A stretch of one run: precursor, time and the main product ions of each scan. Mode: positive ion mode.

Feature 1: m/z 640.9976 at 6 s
312.9388 [35] | 341.0316 [40]
387.2312 [32] | 417.9655 [31]
428.2138 [29] | 468.1099 [42]
478.0047 [38] | 488.9131 [35]
535.0720 [34] | 602.0242 [100]

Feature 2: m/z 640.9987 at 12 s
183.0645 [53] | 374.0072 [40]
438.8444 [35] | 444.3795 [51]
454.9496 [44] | 463.0923 [35]
468.7824 [38] | 516.9557 [42]
540.0184 [39] | 602.0294 [100]

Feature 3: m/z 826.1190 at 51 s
146.0592 [2] | 159.0912 [1]
188.0704 [30] | 189.0742 [4]
205.0968 [9] | 206.0990 [1]
540.0059 [2] | 622.0287 [100]
623.0316 [13] | 624.0324 [2]

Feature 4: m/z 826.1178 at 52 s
146.0606 [2] | 188.0705 [32]
189.0735 [3] | 205.0969 [8]
206.0991 [1] | 540.0038 [2]
622.0287 [100] | 623.0327 [14]
624.0320 [2]

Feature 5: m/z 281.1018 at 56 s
112.0740 [5] | 119.0356 [10]
120.0847 [14] | 124.0763 [11]
127.0828 [5] | 132.0802 [9]
136.0607 [100] | 137.0447 [10]
137.0621 [10] | 137.0996 [5]
146.0621 [12] | 146.9399 [5]
148.0748 [14] | 162.0417 [68]
163.0406 [13] | 165.0962 [6]
166.0885 [12] | 168.0695 [6]
168.1145 [8] | 170.0400 [5]
179.0934 [5] | 180.0621 [5]
180.1019 [14] | 183.1091 [5]
185.0509 [5] | 197.0881 [5]
198.0323 [5] | 210.0294 [5]
215.0322 [5] | 217.0460 [5]
217.1272 [5] | 219.1141 [11]
235.1034 [5] | 238.1566 [7]
243.0890 [6] | 272.1543 [6]

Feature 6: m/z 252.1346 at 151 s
93.0454 [30] | 104.1056 [3]
111.0455 [3] | 117.0690 [2]
121.0390 [100] | 121.0655 [2]
122.0430 [17] | 123.0457 [2]
138.0922 [2] | 141.1009 [3]
145.9812 [2] | 150.1095 [2]
153.1066 [2] | 159.0949 [2]
168.9235 [2] | 169.1047 [3]
173.0309 [2] | 183.0734 [3]
186.1222 [3] | 201.0387 [2]
201.0941 [2] | 203.0728 [2]
206.1263 [2] | 209.0719 [2]
218.1140 [2] | 222.1072 [3]
225.0390 [2] | 234.9535 [2]
236.1259 [2] | 242.1306 [2]
243.0607 [2]

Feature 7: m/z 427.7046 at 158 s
99.0945 [9] | 110.0656 [12]
117.0653 [10] | 120.0813 [52]
125.0742 [13] | 128.0621 [9]
130.0851 [19] | 136.0743 [52]
141.0677 [20] | 146.0591 [11]
147.1107 [9] | 148.1144 [13]
150.0550 [11] | 167.0837 [11]
175.0850 [10] | 176.1059 [11]
181.1366 [10] | 192.0130 [9]
194.0925 [14] | 211.1215 [14]
217.0957 [12] | 227.1067 [10]
228.1346 [15] | 235.1072 [28]
244.1660 [100] | 245.0894 [15]
245.1676 [31] | 263.1057 [11]
278.1300 [9] | 281.1583 [12]
283.1401 [11] | 296.1637 [12]
305.1566 [11] | 341.1824 [14]
358.2045 [9] | 369.1770 [9]

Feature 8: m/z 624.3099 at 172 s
331.9532 [2] | 351.9604 [1]
393.9703 [4] | 413.9764 [2]
415.9719 [2] | 455.9889 [3]
475.9972 [3] | 477.9893 [7]
540.0056 [14] | 541.0075 [2]
558.0154 [5] | 622.0285 [100]

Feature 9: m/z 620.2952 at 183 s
125.9924 [3] | 248.9801 [3]
269.9373 [4] | 287.9474 [3]
289.9425 [6] | 290.9263 [3]
291.9378 [5] | 309.9499 [3]
311.9440 [2] | 329.9561 [4]
331.9535 [11] | 349.9646 [3]
351.9621 [7] | 353.9543 [3]
371.9699 [3] | 373.9657 [4]
391.9756 [3] | 393.9705 [18]
395.9632 [5] | 411.9798 [3]
413.9794 [10] | 415.9733 [14]
416.9551 [3] | 455.9862 [19]
457.9807 [4] | 475.9935 [19]
476.9976 [3] | 477.9897 [37]
478.9891 [4] | 493.9994 [3]
496.0036 [2] | 540.0049 [100]
541.0074 [11] | 558.0156 [36]
559.0240 [3] | 602.0242 [3]

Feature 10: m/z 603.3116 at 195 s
120.0807 [24] | 129.1012 [19]
130.0641 [9] | 172.0740 [5]
175.0855 [20] | 187.0722 [4]
189.1062 [4] | 217.0994 [14]
226.1184 [4] | 230.0785 [4]
233.1633 [4] | 234.1235 [100]
235.1274 [10] | 240.1400 [4]
244.1284 [5] | 245.0891 [4]
258.1450 [4] | 262.1188 [23]
263.1182 [4] | 313.1545 [4]
315.1626 [4] | 316.1661 [7]
358.1768 [6] | 375.2048 [14]
376.2022 [4] | 412.1872 [6]
429.2520 [5] | 438.1981 [4]
440.2110 [4] | 457.2508 [5]
483.2196 [5] | 501.2253 [4]
544.2390 [5] | 545.2563 [4]
574.3181 [4] | 598.2615 [5]

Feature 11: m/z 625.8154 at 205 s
86.0974 [2] | 101.0707 [2]
129.1014 [6] | 142.1231 [2]
187.1432 [33] | 188.1456 [4]
215.1392 [4] | 217.1357 [2]
226.1206 [2] | 244.1282 [3]
245.1270 [2] | 332.1130 [1]
352.9485 [2] | 359.1745 [2]
360.1547 [3] | 393.9716 [2]
394.9751 [3] | 413.9801 [2]
414.9770 [1] | 416.9728 [2]
419.1396 [2] | 457.9878 [1]
475.9911 [2] | 476.9974 [2]
477.9936 [4] | 478.9950 [3]
490.2689 [2] | 540.0035 [5]
541.0100 [13] | 542.0137 [3]
558.0255 [2] | 559.0187 [3]
618.3655 [1] | 622.0267 [24]
623.0314 [100] | 624.0330 [23]

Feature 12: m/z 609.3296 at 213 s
120.0807 [20] | 121.0852 [6]
138.0929 [8] | 173.1304 [5]
183.0688 [7] | 185.1276 [5]
186.0794 [6] | 188.0749 [12]
201.1258 [7] | 215.0980 [7]
215.1488 [8] | 217.1181 [100]
218.1180 [15] | 220.1315 [6]
228.1346 [8] | 229.1195 [6]
231.1260 [7] | 259.0730 [7]
266.1437 [7] | 277.1112 [7]
287.1560 [11] | 340.1839 [7]
347.0438 [7] | 351.1846 [6]
415.1845 [8] | 456.0722 [6]
458.1290 [7] | 470.2422 [8]
487.2955 [6] | 497.0955 [8]
511.2015 [6] | 525.2003 [6]
579.2244 [6] | 593.2433 [7]
605.2703 [24] | 606.2650 [9]

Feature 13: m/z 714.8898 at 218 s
120.0817 [33] | 136.0755 [13]
197.1294 [14] | 198.1299 [17]
213.1259 [12] | 215.1386 [16]
226.1213 [30] | 227.1079 [19]
233.1649 [97] | 234.1673 [28]
242.1475 [18] | 243.1360 [23]
249.1231 [12] | 261.1590 [100]
277.1169 [30] | 280.0993 [11]
323.1390 [11] | 326.1703 [29]
328.1429 [11] | 340.1782 [11]
345.1872 [14] | 355.1983 [26]
357.2137 [53] | 383.1535 [11]
390.2003 [80] | 391.2060 [22]
400.1902 [15] | 407.1645 [11]
442.1748 [15] | 451.2288 [17]
452.2203 [15] | 469.2404 [22]
503.2932 [11] | 571.2855 [12]
583.3252 [17] | 649.8333 [14]

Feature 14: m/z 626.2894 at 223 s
110.0706 [2] | 120.0804 [2]
129.1018 [2] | 187.1437 [7]
200.1385 [2] | 215.1382 [3]
217.1291 [2] | 229.1193 [2]
245.1286 [3] | 245.9439 [2]
246.1471 [2] | 247.1598 [1]
266.1534 [2] | 291.9370 [2]
329.9574 [2] | 331.9555 [2]
351.9632 [3] | 393.9706 [3]
413.9744 [2] | 416.9715 [2]
454.1069 [1] | 456.9873 [2]
457.9965 [2] | 476.9905 [2]
477.9939 [4] | 478.9909 [3]
540.0015 [2] | 540.0429 [2]
541.0142 [10] | 542.0089 [3]
559.0204 [3] | 560.0270 [2]
622.0259 [9] | 622.9293 [2]
623.0311 [100] | 624.0349 [38]

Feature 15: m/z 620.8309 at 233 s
125.9911 [3] | 245.9353 [2]
270.9822 [3] | 274.9323 [3]
287.9485 [3] | 289.9442 [5]
290.0073 [3] | 290.9286 [4]
291.9373 [3] | 292.9242 [3]
309.9536 [3] | 311.9493 [3]
331.9525 [13] | 333.9489 [2]
351.9602 [7] | 352.9433 [3]
353.9572 [3] | 354.9392 [3]
373.9646 [5] | 391.9734 [3]
393.9715 [20] | 395.9658 [3]
411.9833 [2] | 413.9761 [11]
415.9711 [14] | 416.9590 [4]
455.9865 [14] | 457.9805 [7]
475.9928 [24] | 477.9880 [33]
478.9961 [4] | 540.0060 [100]
541.0068 [11] | 558.0164 [35]
559.0259 [3] | 602.0271 [3]

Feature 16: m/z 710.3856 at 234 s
84.0495 [12] | 120.0802 [49]
182.1275 [18] | 183.1136 [43]
191.1154 [11] | 200.1389 [100]
201.1224 [14] | 210.1250 [19]
211.1067 [32] | 228.1363 [34]
230.1137 [12] | 240.0954 [13]
241.0802 [23] | 242.1125 [34]
258.1056 [17] | 260.1985 [11]
295.1393 [11] | 315.1285 [10]
339.1657 [34] | 354.1747 [13]
358.1840 [12] | 371.1946 [22]
425.1994 [11] | 467.2231 [15]
468.2208 [21] | 469.2186 [11]
529.3830 [10] | 556.2379 [15]
581.2966 [13] | 651.3441 [33]
652.3425 [14] | 656.8601 [52]
657.3644 [39] | 704.0527 [32]
704.3795 [21] | 705.0490 [13]

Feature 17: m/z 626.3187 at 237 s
110.0745 [2] | 120.0787 [2]
127.0865 [8] | 129.1013 [7]
159.0903 [6] | 187.0857 [2]
201.1216 [3] | 213.1396 [2]
215.1385 [2] | 228.1320 [2]
244.1255 [3] | 258.1614 [4]
259.1646 [2] | 269.9330 [2]
322.1897 [2] | 332.9554 [2]
339.2023 [2] | 393.9722 [2]
394.9804 [4] | 395.9580 [2]
413.9752 [3] | 415.9691 [2]
433.9782 [2] | 457.9903 [3]
476.9883 [2] | 477.9922 [3]
478.9898 [3] | 479.9902 [2]
540.0092 [5] | 541.0134 [11]
542.0091 [2] | 559.0211 [6]
560.0187 [3] | 622.0293 [7]
623.0305 [100] | 624.0318 [34]

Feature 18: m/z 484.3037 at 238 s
84.0795 [34] | 110.0711 [61]
112.1132 [46] | 120.0801 [100]
126.0904 [32] | 132.0843 [54]
143.1171 [46] | 146.0656 [31]
156.0756 [31] | 156.1026 [34]
160.1202 [36] | 163.1134 [49]
170.0902 [30] | 185.1321 [40]
187.1421 [31] | 188.1156 [43]
197.1162 [49] | 209.1328 [34]
211.1440 [37] | 213.1052 [31]
235.1534 [33] | 253.0959 [30]
269.1861 [43] | 297.1233 [34]
312.1118 [44] | 324.1848 [32]
367.2618 [32] | 373.2094 [31]
376.2243 [35] | 397.2178 [36]
411.1342 [33] | 412.1967 [30]
438.2896 [52] | 464.3177 [36]
466.2992 [48] | 482.2821 [52]

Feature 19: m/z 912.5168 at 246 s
129.1030 [22] | 157.1364 [25]
185.1284 [96] | 185.1643 [18]
186.0793 [13] | 186.1755 [14]
213.1590 [59] | 227.1724 [15]
239.1721 [13] | 240.1322 [11]
244.0967 [13] | 244.1718 [11]
270.2171 [13] | 284.1958 [100]
326.2418 [13] | 355.1210 [13]
357.1767 [11] | 369.2838 [18]
385.1773 [13] | 386.2038 [13]
397.2799 [94] | 398.2837 [20]
403.2443 [12] | 425.3058 [19]
472.2056 [11] | 482.3804 [15]
496.3514 [15] | 510.3613 [38]
514.2615 [15] | 601.2153 [11]
609.4307 [42] | 610.4343 [17]
715.3033 [11] | 788.4266 [15]
866.4150 [13] | 885.4660 [18]

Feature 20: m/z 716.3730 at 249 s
120.0813 [18] | 130.0680 [6]
136.0745 [26] | 141.1035 [6]
167.0785 [6] | 173.0967 [7]
173.1275 [15] | 183.1459 [6]
185.1313 [10] | 187.1079 [100]
189.0894 [6] | 201.0871 [18]
219.1540 [7] | 227.1020 [6]
230.1140 [8] | 270.1453 [8]
274.1154 [6] | 300.1989 [10]
315.1749 [9] | 341.2156 [8]
342.1830 [8] | 374.1947 [6]
383.1874 [7] | 399.1707 [6]
402.2268 [7] | 431.2747 [7]
440.2208 [8] | 442.2298 [8]
468.2022 [6] | 499.2495 [6]
555.2917 [7] | 574.5523 [6]
701.3440 [7] | 703.6661 [7]
711.1669 [6] | 714.6846 [6]

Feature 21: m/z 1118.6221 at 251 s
175.1206 [6] | 186.0760 [6]
199.1432 [6] | 213.1595 [8]
217.1474 [5] | 227.1795 [11]
284.1414 [9] | 312.2252 [6]
326.2464 [14] | 327.2567 [5]
373.0650 [8] | 376.2309 [5]
385.1888 [12] | 386.1942 [5]
402.1892 [6] | 425.3115 [8]
475.2870 [5] | 476.3103 [6]
489.3007 [6] | 490.3021 [6]
499.3577 [9] | 513.2466 [10]
514.2453 [5] | 517.6699 [5]
531.2577 [100] | 532.2577 [18]
559.2830 [6] | 588.3655 [8]
592.2891 [6] | 644.0099 [30]
685.4275 [6] | 694.3141 [18]
723.7482 [5] | 828.3962 [5]
948.5406 [6] | 1118.6178 [46]

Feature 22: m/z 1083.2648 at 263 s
120.0797 [21] | 129.1027 [19]
136.0746 [47] | 186.0878 [13]
187.1056 [15] | 200.1405 [28]
228.1337 [47] | 245.0787 [29]
263.0998 [16] | 334.1385 [18]
344.1447 [28] | 345.1452 [14]
357.1802 [33] | 389.2140 [21]
403.1588 [18] | 419.1540 [15]
454.1899 [37] | 472.2029 [100]
473.2068 [26] | 474.2068 [15]
490.2650 [19] | 526.2514 [21]
543.2756 [40] | 566.2254 [16]
571.2703 [54] | 572.2790 [15]
603.3409 [17] | 718.3375 [21]
719.3545 [13] | 833.3742 [17]
980.8256 [14] | 981.1627 [16]
1004.4864 [18] | 1058.8512 [15]
1059.1978 [13] | 1083.2657 [52]

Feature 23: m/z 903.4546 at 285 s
120.0799 [11] | 129.1031 [7]
136.0732 [7] | 159.0933 [5]
159.1092 [6] | 187.1052 [14]
201.1227 [52] | 215.1034 [7]
229.1173 [32] | 233.1624 [9]
234.1427 [5] | 235.1189 [10]
261.1607 [6] | 282.1851 [5]
330.1756 [8] | 344.1438 [100]
345.1496 [12] | 346.1478 [6]
348.1887 [14] | 362.1739 [5]
401.2083 [5] | 415.2157 [8]
443.2113 [26] | 444.2136 [5]
447.2569 [5] | 475.2595 [5]
495.2556 [8] | 545.2724 [6]
590.2881 [11] | 632.3087 [8]
703.3653 [7] | 729.3648 [39]
730.3708 [13] | 731.3609 [5]
842.4554 [10] | 843.4460 [6]

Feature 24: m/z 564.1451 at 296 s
109.1006 [2] | 120.0777 [1]
146.0553 [1] | 153.0902 [1]
171.1138 [2] | 174.0542 [1]
174.1403 [1] | 175.0972 [1]
178.1297 [2] | 183.0994 [1]
185.0966 [2] | 235.1568 [1]
272.1447 [1] | 307.0852 [1]
326.6812 [2] | 330.1674 [1]
350.7049 [1] | 396.2300 [2]
445.1206 [1] | 446.1180 [6]
447.1425 [2] | 447.2025 [1]
451.2394 [1] | 470.9289 [1]
492.1341 [2] | 503.1375 [2]
505.1325 [66] | 505.2946 [2]
506.1370 [17] | 507.1411 [2]
516.2025 [1] | 538.2675 [1]
549.0552 [1] | 561.2983 [1]
562.1487 [6] | 564.1445 [100]

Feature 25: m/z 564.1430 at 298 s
105.0715 [2] | 110.0747 [3]
137.0963 [2] | 186.1361 [3]
191.1133 [2] | 199.1049 [2]
207.1541 [2] | 237.1400 [2]
281.1569 [2] | 325.1192 [3]
370.9644 [2] | 371.2495 [2]
376.1790 [2] | 382.1594 [2]
385.2806 [2] | 386.0753 [2]
424.2657 [2] | 429.2368 [2]
432.2855 [2] | 446.1245 [2]
448.5428 [2] | 467.3131 [4]
472.0787 [2] | 503.1415 [7]
504.1320 [3] | 505.1331 [80]
505.2702 [2] | 506.1350 [22]
507.1414 [8] | 510.2152 [2]
529.3055 [2] | 546.2448 [3]
555.1331 [2] | 562.1332 [3]
562.3344 [5] | 564.1457 [100]

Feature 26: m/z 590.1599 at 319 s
107.0849 [2] | 129.1001 [2]
132.0822 [2] | 139.0718 [1]
179.1049 [1] | 197.1222 [1]
227.1818 [2] | 233.1669 [1]
250.1142 [1] | 269.1165 [1]
275.1043 [1] | 290.1565 [1]
296.6987 [1] | 309.1176 [2]
338.3092 [1] | 413.1756 [1]
414.3186 [2] | 422.3109 [2]
472.1353 [4] | 479.7637 [1]
497.2998 [1] | 511.2676 [2]
517.1199 [1] | 529.1642 [4]
531.1465 [50] | 532.1506 [16]
533.1539 [6] | 552.1260 [1]
558.2795 [2] | 569.2756 [2]
571.2478 [1] | 575.6245 [1]
588.1666 [6] | 588.2485 [1]
588.3620 [2] | 590.1602 [100]

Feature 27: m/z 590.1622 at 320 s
86.0960 [2] | 120.0785 [2]
121.1041 [2] | 129.1039 [3]
134.0608 [1] | 137.0627 [2]
180.0678 [1] | 227.1383 [2]
271.2109 [2] | 294.1417 [1]
324.6806 [1] | 383.1385 [1]
419.1709 [1] | 425.1397 [2]
436.2340 [2] | 441.6940 [1]
472.1249 [2] | 493.2694 [2]
513.2621 [1] | 529.1427 [2]
529.2882 [2] | 530.1512 [2]
531.1479 [49] | 532.1491 [13]
533.1628 [2] | 534.1715 [2]
535.2593 [3] | 538.8597 [2]
570.2568 [1] | 570.4255 [1]
573.2805 [2] | 587.4064 [2]
588.1686 [5] | 588.2349 [1]
588.2846 [2] | 590.1598 [100]

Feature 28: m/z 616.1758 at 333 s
498.1500 [3] | 499.1507 [1]
555.1689 [3] | 557.1627 [42]
558.1659 [13] | 559.1698 [3]
614.1819 [6] | 616.1760 [100]

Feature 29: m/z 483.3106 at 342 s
107.0453 [23] | 128.0652 [24]
134.1027 [30] | 135.1247 [26]
148.9886 [24] | 149.0983 [27]
151.0934 [26] | 161.1313 [33]
175.1481 [50] | 177.1627 [26]
189.1586 [51] | 201.1657 [54]
203.0529 [47] | 206.1653 [27]
223.1707 [29] | 226.1258 [35]
227.9703 [28] | 231.1390 [34]
233.0710 [27] | 280.2374 [24]
303.1472 [28] | 309.0379 [24]
317.9155 [25] | 327.1742 [26]
332.2591 [24] | 341.7222 [27]
377.2100 [29] | 393.0951 [24]
427.2200 [37] | 440.1913 [27]
444.2909 [28] | 449.2412 [24]
461.2047 [25] | 466.3547 [24]
480.3584 [24] | 481.2885 [100]

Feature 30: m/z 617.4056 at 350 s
86.0921 [8] | 110.0741 [7]
124.0429 [8] | 134.0569 [10]
135.1148 [10] | 140.0688 [8]
146.0614 [11] | 149.1353 [13]
163.1453 [9] | 185.1301 [8]
203.1770 [14] | 217.1936 [7]
219.1761 [9] | 233.9399 [8]
281.2225 [8] | 319.1043 [8]
331.9612 [8] | 347.1318 [8]
351.9678 [12] | 393.9655 [17]
395.3141 [8] | 415.9653 [12]
455.9904 [21] | 456.3444 [8]
475.9960 [17] | 477.9852 [8]
498.1456 [12] | 499.3289 [8]
533.2719 [8] | 540.0072 [60]
557.1623 [100] | 558.0146 [29]
558.1596 [23] | 561.1969 [38]
605.1699 [10] | 606.1920 [12]

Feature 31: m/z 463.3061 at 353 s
93.0701 [3] | 105.0665 [3]
120.0806 [3] | 121.0985 [4]
123.0781 [3] | 133.1022 [4]
135.1179 [5] | 138.0528 [3]
143.0879 [5] | 145.1011 [7]
148.1199 [5] | 161.1309 [10]
169.0990 [5] | 172.1317 [3]
173.1306 [5] | 175.1099 [8]
185.1293 [5] | 189.1266 [3]
190.1299 [3] | 195.1191 [3]
211.1494 [3] | 225.1627 [3]
243.2098 [6] | 253.1934 [34]
254.1966 [11] | 271.2071 [27]
271.2737 [3] | 272.2112 [9]
279.2367 [3] | 289.2163 [100]
289.2580 [4] | 290.2213 [20]
391.2921 [3] | 409.2660 [3]
418.2359 [4] | 463.3047 [6]

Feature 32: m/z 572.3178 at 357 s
89.0232 [6] | 109.0290 [5]
117.0748 [5] | 145.0626 [14]
147.1193 [9] | 171.0081 [6]
184.0396 [6] | 197.1026 [5]
207.0069 [15] | 225.0251 [6]
238.2514 [100] | 239.2558 [24]
243.0327 [8] | 256.2597 [15]
268.0682 [8] | 277.2115 [5]
286.0686 [26] | 287.0717 [6]
318.2155 [5] | 319.2178 [6]
320.0984 [5] | 323.1063 [5]
336.2320 [11] | 374.2267 [6]
437.2570 [7] | 449.2498 [5]
466.2295 [5] | 469.1654 [5]
475.0870 [5] | 480.2709 [39]
481.2756 [11] | 492.3580 [5]
499.9056 [5] | 511.2574 [7]
545.2764 [5] | 570.4230 [10]

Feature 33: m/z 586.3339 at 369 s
95.0839 [3] | 98.9860 [3]
109.0260 [4] | 110.0597 [3]
121.0778 [3] | 123.0433 [3]
136.9872 [3] | 142.0282 [5]
145.0637 [3] | 146.0647 [4]
152.0699 [3] | 171.0024 [5]
171.0837 [3] | 207.0035 [18]
225.0175 [3] | 243.0279 [7]
250.0510 [5] | 252.2682 [100]
253.2715 [24] | 254.2809 [5]
268.0556 [6] | 270.2765 [8]
286.0702 [28] | 330.0197 [3]
347.2966 [3] | 350.2486 [22]
351.2461 [4] | 355.2624 [3]
463.3515 [3] | 494.2883 [38]
495.2893 [11] | 538.3583 [4]
558.0004 [3] | 568.3214 [6]
584.3085 [3] | 584.3919 [3]

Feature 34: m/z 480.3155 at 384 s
86.0968 [15] | 98.0580 [14]
120.0748 [12] | 136.0726 [13]
162.1279 [12] | 172.1255 [16]
175.1466 [13] | 178.0108 [12]
183.0528 [17] | 187.0993 [13]
201.1236 [13] | 224.9535 [11]
227.1055 [15] | 227.1780 [12]
279.2082 [12] | 289.1747 [13]
294.2333 [13] | 310.1853 [14]
318.3031 [12] | 325.2728 [37]
326.2055 [13] | 326.2825 [14]
333.6621 [17] | 341.2420 [13]
355.1723 [16] | 358.2458 [13]
359.7661 [15] | 369.2782 [12]
386.2668 [13] | 387.8147 [12]
422.8607 [14] | 472.2578 [13]
477.2921 [11] | 478.2801 [12]
478.4240 [16] | 480.3147 [100]

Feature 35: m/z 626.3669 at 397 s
109.0282 [3] | 127.0434 [3]
142.0255 [3] | 145.0491 [3]
152.0702 [3] | 171.0081 [5]
184.0376 [5] | 207.0074 [11]
208.0050 [3] | 225.0161 [3]
243.0269 [8] | 250.0489 [4]
268.0553 [5] | 286.0685 [37]
287.0726 [4] | 292.3006 [80]
293.3029 [17] | 294.2987 [3]
310.3106 [12] | 311.3128 [4]
331.9554 [4] | 390.2781 [16]
391.2800 [4] | 415.9750 [3]
478.0011 [3] | 478.9941 [5]
534.3181 [37] | 535.3271 [12]
540.0042 [5] | 541.0090 [9]
542.0189 [5] | 559.0143 [3]
608.3513 [3] | 623.0327 [100]
624.0363 [35] | 626.3702 [4]

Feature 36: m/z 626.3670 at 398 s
91.0554 [2] | 207.0040 [5]
212.9261 [2] | 243.0271 [3]
245.9340 [2] | 268.0545 [3]
286.0672 [11] | 287.0740 [4]
290.9455 [3] | 292.3000 [35]
293.3064 [10] | 298.0216 [2]
310.3141 [6] | 354.9428 [3]
390.2772 [7] | 391.2806 [2]
393.9680 [2] | 457.9919 [2]
476.0038 [3] | 476.9919 [3]
477.9764 [2] | 478.0085 [2]
478.9915 [3] | 516.2958 [2]
534.3226 [13] | 535.3225 [5]
540.0109 [4] | 541.0042 [8]
542.0143 [3] | 543.0229 [2]
559.0258 [3] | 560.0408 [2]
622.0276 [6] | 623.0325 [100]
624.0342 [30] | 624.1476 [2]

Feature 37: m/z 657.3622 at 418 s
97.0470 [5] | 98.9830 [33]
109.0295 [16] | 116.9974 [5]
118.9973 [5] | 127.0399 [11]
128.0453 [6] | 155.0076 [28]
171.0026 [21] | 173.0190 [19]
183.0020 [22] | 183.0640 [7]
185.1420 [6] | 197.0200 [9]
207.0055 [100] | 208.0142 [10]
215.0274 [5] | 218.0931 [4]
225.0147 [20] | 225.0551 [5]
231.0276 [5] | 243.0274 [20]
244.0252 [6] | 246.0474 [8]
281.0427 [34] | 282.0552 [10]
283.0435 [7] | 305.0812 [7]
317.0651 [36] | 318.0690 [8]
357.2695 [5] | 369.7172 [5]
442.9824 [5] | 459.2313 [6]
523.6464 [5] | 655.3780 [5]

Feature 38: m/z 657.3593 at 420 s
98.9847 [19] | 103.0582 [9]
109.0263 [48] | 127.0370 [19]
145.0511 [10] | 155.0118 [9]
165.0068 [7] | 171.0041 [19]
173.0210 [53] | 173.1168 [8]
174.0221 [10] | 183.0109 [8]
184.0703 [7] | 201.1325 [8]
207.0037 [100] | 208.0058 [9]
219.1263 [7] | 225.0139 [17]
243.0240 [23] | 245.0390 [10]
258.1480 [9] | 281.0417 [49]
282.0408 [8] | 288.0966 [8]
295.2069 [8] | 317.0637 [39]
379.0204 [10] | 438.2091 [8]
461.9226 [10] | 467.3734 [8]
489.7292 [10] | 622.3831 [8]
645.3293 [9] | 654.3903 [30]
655.3824 [9] | 655.4251 [12]

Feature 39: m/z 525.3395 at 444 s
111.0882 [2] | 138.0540 [2]
139.0537 [4] | 147.1201 [2]
149.1259 [2] | 155.0075 [3]
172.0458 [2] | 172.9023 [2]
176.0521 [3] | 180.9767 [2]
184.0764 [2] | 185.0392 [2]
189.0877 [2] | 194.0442 [2]
204.0678 [2] | 245.0248 [2]
252.0917 [2] | 257.1580 [2]
271.2094 [2] | 272.1243 [2]
287.9764 [2] | 298.8696 [2]
301.0449 [2] | 304.0821 [2]
349.0764 [3] | 350.0631 [2]
353.2985 [3] | 373.2586 [3]
374.1629 [2] | 383.0384 [2]
405.8553 [2] | 409.3126 [3]
417.8996 [3] | 482.3547 [2]
515.3083 [2] | 525.3370 [100]

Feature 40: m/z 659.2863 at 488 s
135.1174 [4] | 149.0577 [5]
154.0999 [4] | 159.1168 [4]
175.0092 [5] | 181.0558 [3]
187.0219 [4] | 194.9777 [4]
205.9236 [3] | 241.0065 [4]
271.2593 [5] | 283.8133 [4]
286.2269 [4] | 291.9602 [4]
299.2325 [6] | 304.3398 [4]
335.2553 [14] | 336.2607 [6]
361.2142 [5] | 363.2932 [4]
365.2671 [4] | 391.1682 [11]
409.3517 [5] | 423.1591 [3]
433.6640 [5] | 486.3638 [4]
510.2856 [4] | 526.5927 [4]
532.4291 [4] | 573.2957 [4]
575.1433 [3] | 583.2540 [5]
611.4963 [5] | 639.3146 [5]
639.4915 [5] | 659.2850 [100]

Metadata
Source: Mus musculus
MS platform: impact
Health: healthy
Material: caecum tissue
Method: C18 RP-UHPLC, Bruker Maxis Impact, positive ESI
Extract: methanol-water (1:1)
Title: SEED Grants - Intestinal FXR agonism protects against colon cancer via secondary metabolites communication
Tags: SEED Grants, Mouse, GNPS, Metabolomics
